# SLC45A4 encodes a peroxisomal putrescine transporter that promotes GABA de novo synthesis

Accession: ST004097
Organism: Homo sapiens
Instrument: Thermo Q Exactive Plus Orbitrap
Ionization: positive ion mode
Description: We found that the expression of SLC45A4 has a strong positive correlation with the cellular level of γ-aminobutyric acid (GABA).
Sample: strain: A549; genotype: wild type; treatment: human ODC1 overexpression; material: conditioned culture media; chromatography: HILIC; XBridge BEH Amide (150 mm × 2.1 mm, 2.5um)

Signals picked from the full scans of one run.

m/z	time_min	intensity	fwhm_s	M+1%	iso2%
181.994	10.11	4.2e5	348	-	-
419.275	10.70	2.8e5	180	-	-
181.139	10.76	2.8e7	30	-	-
180.136	10.76	1.2e6	28	-	-
176.122	10.76	2.9e5	28	-	-
175.119	10.80	4.0e6	29	-	-
182.136	10.80	4.0e5	28	-	-
203.121	10.82	7.8e5	31	-	-
134.130	10.83	5.7e5	32	-	-
130.098	10.87	7.2e5	33	-	-
127.098	10.87	3.4e5	33	-	-
135.114	10.88	5.2e6	34	-	-
132.115	10.90	2.3e6	34	-	-
117.104	10.90	5.7e5	23	-	-
74.079	10.90	5.9e5	31	-	-
151.109	10.90	3.6e5	33	-	-
117.104	11.07	4.2e5	1	-	-
117.104	11.10	4.0e5	13	-	-
121.088	11.18	2.3e5	42	-	-
139.135	11.23	1.3e6	39	5	-
138.114	11.23	3.9e5	40	-	-
122.108	11.28	5.3e5	40	-	-
147.113	11.53	1.3e6	32	-	-
130.086	11.53	4.2e5	44	-	-
84.081	11.62	2.8e5	45	-	-
102.092	11.67	2.4e5	110	-	-
88.051	13.16	3.7e6	574	-	-
202.084	13.92	2.4e5	650	-	-
128.954	15.52	4.1e5	135	-	-
314.181	15.60	2.4e5	125	-	-
165.051	15.62	8.7e5	29	5	-
176.139	15.62	3.3e5	25	-	-
257.100	15.65	3.1e5	501	-	-
270.155	15.65	3.1e5	124	-	-
182.102	15.65	2.7e5	144	-	-
209.102	15.66	4.0e5	153	-	-
106.087	15.67	3.9e5	342	-	-
119.090	15.67	4.6e5	332	-	-
343.145	15.69	7.0e5	14	-	-
226.129	15.69	2.3e5	159	-	-
133.097	15.70	3.3e5	153	-	-
208.044	15.72	3.9e5	44	-	-
252.144	15.72	3.3e5	152	-	-
130.061	15.72	6.4e5	72	-	-
181.139	15.72	3.6e5	36	-	-
118.087	15.73	8.0e6	580	-	-
122.081	15.73	1.9e6	326	5	-
139.050	15.73	3.5e5	158	-	-
74.097	15.74	1.4e6	712	5	-
89.035	15.78	9.2e5	53	-	-
104.071	15.79	7.0e5	141	-	-
142.948	15.79	4.8e5	152	-	-
188.128	15.79	2.4e5	165	-	-
144.040	15.79	3.0e5	74	-	-
116.071	15.82	4.3e5	148	-	-
134.081	15.83	3.9e5	114	-	-
156.077	15.84	4.6e5	81	-	-
87.045	15.86	3.8e5	353	-	-
186.062	15.86	3.2e5	33	-	-
148.097	15.96	2.6e5	162	-	-
136.062	16.01	3.3e5	353	-	-
217.107	16.07	3.0e5	194	-	-
340.248	16.08	4.2e5	161	-	-
156.040	16.21	4.7e5	154	-	-
312.253	16.25	1.1e6	201	-	-
210.134	16.38	3.0e5	583	-	-
131.070	16.38	2.5e5	334	-	-
327.141	16.53	4.2e5	141	-	-
132.102	16.66	2.8e5	357	-	-
123.056	16.67	2.5e5	355	-	-
146.980	16.69	2.5e5	189	-	-
168.123	16.73	1.4e6	618	-	-
151.097	16.78	3.1e6	721	-	-
175.097	16.86	3.1e5	359	-	-
166.107	16.89	4.5e5	363	-	-
89.060	16.94	3.2e5	621	-	-
88.076	16.97	5.2e5	600	-	-
245.150	17.36	3.0e5	68	12	-
133.086	17.49	2.3e5	640	-	-
388.254	17.62	3.2e5	470	19	-
152.100	17.67	2.2e5	612	-	-
144.982	17.72	5.6e5	183	-	-
300.202	17.75	7.9e5	606	-	-
344.228	17.75	5.3e5	555	-	-
212.149	17.78	6.6e5	735	-	-
239.128	17.82	4.9e5	151	16	-
228.196	17.83	2.7e5	29	-	-
288.290	17.88	2.7e5	22	-	-
371.316	17.91	6.5e5	7	22	-
388.342	17.91	4.9e5	7	26	-
393.298	17.91	2.5e5	7	24	-
391.284	17.91	3.5e5	10	27	-
419.316	17.98	4.8e5	8	26	-
100.076	17.98	4.1e5	344	-	-
122.097	18.02	1.5e6	77	9	-
383.204	18.03	1.0e6	103	-	-
138.091	18.08	4.3e5	168	-	-
680.480	18.38	4.4e5	12	47	-
647.459	18.63	5.5e5	11	-	-
648.462	18.65	2.6e5	13	-	-
203.068	19.19	2.7e5	153	-	-
310.201	19.19	5.3e5	127	-	-
385.090	19.36	2.7e5	185	19	-
178.123	19.85	3.7e5	84	-	-
116.107	19.96	3.4e5	227	-	-
102.128	19.97	1.3e6	94	-	-
154.072	20.25	3.7e5	95	-	-
88.113	20.48	2.2e6	59	-	-
88.051	20.69	2.5e6	39	3	-
129.102	20.78	4.2e5	64	-	-
115.087	21.39	1.6e6	70	6	-
419.275	21.54	1.0e6	85	21	-
176.139	21.65	4.6e5	38	8	-
